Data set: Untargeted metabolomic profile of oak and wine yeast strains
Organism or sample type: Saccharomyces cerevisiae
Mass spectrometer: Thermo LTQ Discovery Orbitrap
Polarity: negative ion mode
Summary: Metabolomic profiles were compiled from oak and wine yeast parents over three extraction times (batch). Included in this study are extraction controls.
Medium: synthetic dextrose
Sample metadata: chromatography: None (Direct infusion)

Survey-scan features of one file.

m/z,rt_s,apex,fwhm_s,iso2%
163.875,3,1.3e5,5,-
72.842,3,6.0e4,5,-
785.902,3,4.8e4,3,-
655.645,4,4.2e5,2,-
655.771,4,9.5e4,4,-
72.833,4,4.7e4,4,-
81.640,4,2.2e4,4,-
96.960,5,4.3e6,1,-
655.339,5,2.1e5,3,-
655.971,5,8.8e4,5,-
217.013,5,3.7e4,2,-
655.887,5,1.8e5,3,-
338.989,5,1.0e5,2,-
259.022,5,8.8e4,5,-
677.496,5,7.6e4,7,-
216.919,5,6.7e4,2,-
485.930,5,4.4e4,6,-
299.005,5,3.4e4,4,-
79.958,6,8.0e5,2,-
655.248,6,2.0e5,4,-
326.570,6,1.6e5,3,-
72.834,6,8.9e4,5,-
72.825,6,6.5e4,6,-
655.434,6,3.5e5,4,-
72.857,6,6.3e4,6,-
163.855,6,6.1e4,7,-
369.039,6,3.6e4,4,-
96.960,7,1.1e7,2,-
216.909,7,3.9e5,8,-
655.627,7,3.3e5,2,-
314.864,7,1.3e5,4,-
163.913,7,1.0e5,5,-
72.850,7,7.7e4,3,-
97.960,7,7.3e4,6,-
163.927,7,6.6e4,12,-
785.891,7,6.3e4,25,-
654.881,7,5.4e4,6,-
699.738,7,4.4e4,6,-
450.788,7,3.9e4,4,-
655.705,7,2.7e5,6,-
195.715,7,7.1e4,9,-
199.170,7,6.4e4,8,-
72.865,7,5.8e4,13,-
131.035,7,5.6e4,16,-
72.886,7,3.0e4,4,-
194.928,8,2.8e6,7,-
227.202,8,1.4e6,8,-
330.851,8,3.5e5,5,-
655.831,8,3.1e5,2,-
655.866,8,3.1e5,5,-
326.563,8,2.1e5,4,-
119.035,8,1.7e5,15,-
91.040,8,1.6e5,8,-
234.878,8,1.5e5,8,-
271.228,8,1.3e5,9,-
171.139,8,9.4e4,8,-
72.869,8,7.8e4,13,-
81.953,8,5.0e4,7,-
292.895,8,4.9e4,3,-
428.818,8,4.2e4,4,-
195.927,8,3.7e4,4,-
357.011,8,2.8e4,4,-
81.640,8,2.5e4,4,-
89.025,8,4.5e5,15,-
72.840,8,8.1e4,4,-
163.835,8,6.8e4,3,-
163.783,8,5.6e4,4,-
332.847,8,5.0e4,3,-
72.774,8,2.2e4,5,-
232.883,9,2.6e6,9,-
79.958,9,1.2e6,6,-
98.956,9,5.7e5,8,-
281.248,9,1.7e5,10,-
655.166,9,1.3e5,6,-
352.833,9,1.2e5,7,-
102.056,9,1.2e5,11,-
163.892,9,1.1e5,7,-
98.965,9,1.0e5,8,-
654.951,9,9.7e4,5,-
72.844,9,7.2e4,3,-
196.932,9,4.7e4,7,-
72.801,9,3.0e4,5,-
655.496,9,3.5e5,2,-
655.447,9,2.4e5,4,-
326.551,9,2.0e5,17,-
196.923,9,2.0e5,7,-
655.320,9,1.5e5,3,-
253.217,9,1.2e5,8,-
466.773,9,8.7e4,6,-
299.259,9,7.8e4,8,-
311.168,9,7.1e4,9,-
130.088,9,5.9e4,9,-
96.960,10,1.0e7,5,-
655.191,10,2.6e5,3,-
504.729,10,1.3e5,6,-
234.883,10,9.7e4,9,-
72.808,10,6.2e4,5,-
488.755,10,4.7e4,5,-
368.807,10,4.3e5,8,-
326.567,10,1.6e5,6,-
163.867,10,6.5e4,4,-
655.875,11,2.5e5,2,-
656.047,11,2.5e5,3,-
87.009,11,1.0e5,16,-
164.015,11,9.0e4,3,-
163.995,11,8.8e4,2,-
163.952,11,7.7e4,3,-
72.868,11,6.3e4,3,-
72.888,11,5.8e4,2,-
122.025,11,2.8e4,5,-
297.243,11,2.6e4,4,-
656.023,11,2.9e5,4,-
370.804,11,9.5e4,7,-
406.763,11,7.0e4,6,-
164.006,11,6.9e4,2,-
325.184,11,4.5e4,10,-
485.940,11,4.5e4,4,-
699.753,11,4.4e4,3,-
72.899,11,3.5e4,3,-
194.937,12,8.4e5,5,-
495.042,12,2.1e5,11,-
163.969,12,1.0e5,3,-
656.405,12,9.2e4,4,-
164.024,12,8.8e4,5,-
164.042,12,8.0e4,4,-
72.890,12,5.6e4,5,-
164.062,12,5.6e4,6,-
72.907,12,5.5e4,3,-
72.873,12,5.0e4,8,-
215.033,12,4.8e4,12,-
72.912,12,4.2e4,6,-
655.897,12,5.2e5,3,-
232.893,12,4.3e5,8,-
59.014,12,1.9e5,12,-
143.035,12,1.2e5,16,-
163.974,12,9.6e4,6,-
72.876,12,6.5e4,4,-
72.875,12,6.2e4,7,-
679.496,12,6.1e4,2,-
163.988,12,6.1e4,9,-
72.892,12,5.3e4,6,-
281.969,12,4.8e4,6,-
116.072,12,4.1e4,6,-
72.910,12,3.8e4,6,-
277.023,12,7.2e5,5,-
655.531,12,5.1e5,1,-
314.979,12,2.4e5,12,-
655.487,12,2.2e5,3,-
450.902,12,2.0e5,7,-
224.948,12,1.6e5,7,-
270.839,12,1.3e5,9,-
163.879,12,9.0e4,2,-
272.056,12,8.9e4,3,-
163.958,12,8.9e4,12,-
163.895,12,8.4e4,2,-
163.954,12,8.1e4,17,-
72.847,12,7.5e4,2,-
72.864,12,7.2e4,16,-
280.985,12,7.0e4,5,-
326.109,12,5.2e4,4,-
404.044,12,4.4e4,3,-
229.012,12,3.9e4,5,-
310.011,12,3.6e4,3,-
390.791,12,2.7e4,3,-
655.560,13,2.6e5,6,-
655.357,13,2.0e5,3,-
78.959,13,1.6e5,12,-
206.937,13,1.1e5,10,-
131.083,13,1.0e5,16,-
270.849,13,5.8e4,9,-
319.925,13,4.7e4,7,-
775.464,13,3.6e4,10,-
254.865,13,3.5e4,3,-
337.205,13,3.0e4,5,-
75.009,13,2.4e4,2,-
96.970,13,5.6e5,5,-
656.073,13,3.3e5,2,-
134.916,13,2.1e5,9,-
163.981,13,9.7e4,4,-
163.998,13,9.4e4,7,-
72.881,13,7.0e4,5,-
164.028,13,6.9e4,6,-
72.885,13,6.5e4,5,-
164.049,13,5.5e4,3,-
72.902,13,4.5e4,7,-
88.041,13,4.2e4,10,-
280.995,13,4.2e4,5,-
265.148,13,4.0e4,3,-
532.997,13,3.6e4,5,-
279.019,13,3.4e4,3,-
277.033,14,4.3e5,6,-
132.030,14,1.2e5,5,-
306.076,14,1.2e5,12,-
163.914,14,1.0e5,2,-
168.991,14,8.6e4,10,-
334.925,14,3.5e4,5,-
93.035,14,2.6e4,6,-
146.046,14,4.5e5,8,-
145.062,14,3.1e5,15,-
163.944,14,9.5e4,6,-
254.958,14,9.4e4,12,-
656.310,14,9.4e4,3,-
163.965,14,8.1e4,2,-
397.075,14,5.9e4,7,-
308.795,14,5.1e4,10,-
127.052,14,3.4e4,10,-
206.947,14,3.1e4,7,-
179.056,15,5.2e5,15,-
655.931,15,3.8e5,4,-
359.119,15,3.1e5,7,-
71.014,15,2.6e5,16,-
326.544,15,1.3e5,3,-
325.125,15,1.1e5,6,-
174.089,15,9.7e4,14,-
164.008,15,9.1e4,3,-
194.947,15,8.2e4,11,-
72.892,15,6.6e4,2,-
656.490,15,6.1e4,3,-
195.710,15,5.7e4,11,-
164.035,15,5.5e4,3,-
72.887,15,4.9e4,8,-
164.077,15,4.6e4,5,-
72.914,15,4.4e4,3,-
699.739,15,3.6e4,2,-
655.634,15,3.2e5,5,-
163.864,15,8.4e4,9,-
72.829,15,7.5e4,5,-
293.179,15,4.5e4,11,-
655.429,16,2.3e5,3,-
163.871,16,8.9e4,5,-
232.902,16,6.3e4,10,-
164.000,16,4.7e4,8,-
488.858,16,3.5e4,4,-
183.018,16,3.4e4,5,-
81.639,16,3.2e4,16,-
278.036,16,2.5e4,5,-
656.229,16,2.2e5,4,-
352.935,16,9.0e4,10,-
184.002,16,8.2e4,9,-
134.926,16,3.0e4,3,-
163.859,17,1.1e5,4,-
326.570,17,1.0e5,3,-
163.849,17,9.7e4,4,-
217.012,17,9.7e4,10,-
72.825,17,8.8e4,4,-
72.830,17,6.9e4,7,-
72.822,17,5.8e4,7,-
655.203,17,1.6e5,2,-
655.077,17,1.2e5,5,-
72.827,17,7.3e4,4,-
72.807,17,4.3e4,4,-
72.833,17,4.1e4,3,-
655.721,18,3.6e5,6,-
158.970,18,1.1e5,5,-
163.929,18,1.0e5,6,-
156.991,18,1.0e5,9,-
163.934,18,9.8e4,6,-
72.857,18,8.2e4,4,-
72.870,18,6.1e4,13,-
173.105,18,5.1e4,13,-
118.051,18,5.0e4,14,-
307.084,18,3.9e4,6,-
199.001,18,2.3e4,5,-
126.981,18,2.3e4,2,-
655.834,18,5.2e5,5,-
655.694,18,3.6e5,4,-
366.109,18,8.2e4,8,-
72.882,18,5.5e4,11,-
196.474,18,4.5e4,29,-
72.860,18,4.5e4,12,-
261.002,18,3.6e4,6,-
655.338,19,3.5e5,1,-
367.105,19,2.7e5,8,-
163.866,19,9.8e4,2,-
72.839,19,8.5e4,7,-
163.834,19,4.7e4,2,-
97.030,19,3.9e4,7,-
72.802,19,2.7e4,4,-
655.477,19,3.1e5,4,-
157.064,19,1.7e5,15,-
656.045,19,1.7e5,5,-
656.166,19,8.7e4,5,-
72.862,19,4.8e4,6,-
232.929,19,4.4e4,7,-
164.007,19,4.2e4,3,-
326.525,19,3.9e4,6,-
72.903,19,3.6e4,5,-
655.962,20,1.6e5,4,-
163.915,20,6.6e4,6,-
72.850,20,5.5e4,7,-
190.883,20,5.4e4,10,-
163.799,20,4.6e4,8,-
263.150,20,2.9e4,6,-
101.061,20,2.9e4,4,-
656.133,20,1.2e5,4,-
163.921,20,8.0e4,6,-
326.543,20,7.4e4,7,-
72.869,20,7.3e4,2,-
163.945,20,6.7e4,7,-
163.966,20,5.6e4,3,-
163.987,20,5.5e4,3,-
72.887,20,5.2e4,4,-
72.866,20,5.1e4,7,-
72.856,20,4.4e4,4,-
163.993,20,3.1e4,2,-
211.060,20,3.0e4,6,-
141.090,20,3.0e4,4,-
655.789,21,3.8e5,3,-
655.846,21,3.4e5,3,-
656.000,21,2.4e5,4,-
656.086,21,1.8e5,2,-
163.925,21,8.8e4,7,-
72.875,21,6.6e4,3,-
72.878,21,6.3e4,4,-
159.007,21,1.5e5,14,-
163.903,21,7.9e4,8,-
72.831,21,6.8e4,10,-
72.857,21,6.4e4,19,-
72.844,21,5.1e4,12,-
326.534,21,3.8e4,4,-
247.062,21,2.6e4,3,-
326.576,22,1.9e5,2,-
115.017,22,1.4e5,9,-
160.949,22,8.7e4,13,-
485.935,22,4.8e4,4,-
351.221,22,4.8e4,16,-
655.121,22,1.2e5,2,-
163.838,22,9.6e4,3,-
163.831,22,8.4e4,7,-
72.814,22,7.1e4,5,-
272.837,22,5.9e4,9,-
679.517,22,4.9e4,4,-
485.941,22,4.7e4,4,-
655.344,23,3.0e5,3,-
163.875,23,9.6e4,9,-
72.840,23,8.3e4,4,-
72.826,23,8.0e4,2,-
72.834,23,6.7e4,10,-
272.828,23,6.6e4,11,-
196.962,23,5.9e4,14,-
419.499,23,3.3e4,3,-
655.548,23,3.3e5,5,-
198.905,23,1.7e5,8,-
336.817,23,9.3e4,7,-
72.808,23,7.6e4,5,-
163.854,23,7.5e4,7,-
116.960,23,7.2e4,12,-
154.916,23,6.2e4,10,-
163.813,23,6.2e4,8,-
195.708,23,5.7e4,15,-
320.844,23,4.0e4,7,-
395.248,23,3.6e4,5,-
134.926,23,2.5e4,5,-
655.226,24,4.5e5,3,-
655.308,24,3.3e5,5,-
236.861,24,2.9e5,9,-
655.107,24,1.9e5,5,-
654.997,24,1.4e5,6,-
654.961,24,1.2e5,4,-
220.887,24,1.0e5,14,-
163.835,24,9.5e4,5,-
163.789,24,7.8e4,4,-
238.859,24,6.6e4,9,-
163.796,24,6.6e4,5,-
72.800,24,6.0e4,5,-
163.771,24,6.0e4,3,-
72.794,24,5.7e4,3,-
72.799,24,5.2e4,17,-
163.781,24,4.9e4,2,-
78.959,24,4.6e4,17,-
72.803,24,4.6e4,5,-
72.792,24,4.4e4,4,-
654.666,24,3.8e4,5,-
326.562,24,2.2e5,7,-
655.082,24,2.1e5,3,-
163.842,24,8.7e4,7,-
163.826,24,7.5e4,5,-
72.817,24,5.2e4,4,-
699.753,24,4.8e4,4,-
163.753,24,4.5e4,3,-
163.816,24,3.7e4,3,-
72.783,24,3.7e4,7,-
196.425,24,3.3e4,12,-
72.771,24,3.1e4,4,-
163.917,25,9.5e4,3,-
656.011,25,8.5e4,2,-
655.470,25,3.8e5,6,-
654.885,25,1.1e5,4,-
485.932,25,4.7e4,10,-
72.790,25,3.9e4,6,-
72.778,25,2.5e4,3,-
655.168,26,4.9e5,2,-
59.050,26,2.3e5,12,-
654.944,26,2.1e5,4,-
655.046,26,1.6e5,6,-
163.806,26,1.0e5,2,-
163.802,26,9.2e4,6,-
163.758,26,8.0e4,3,-
72.787,26,7.5e4,3,-
72.796,26,5.8e4,4,-
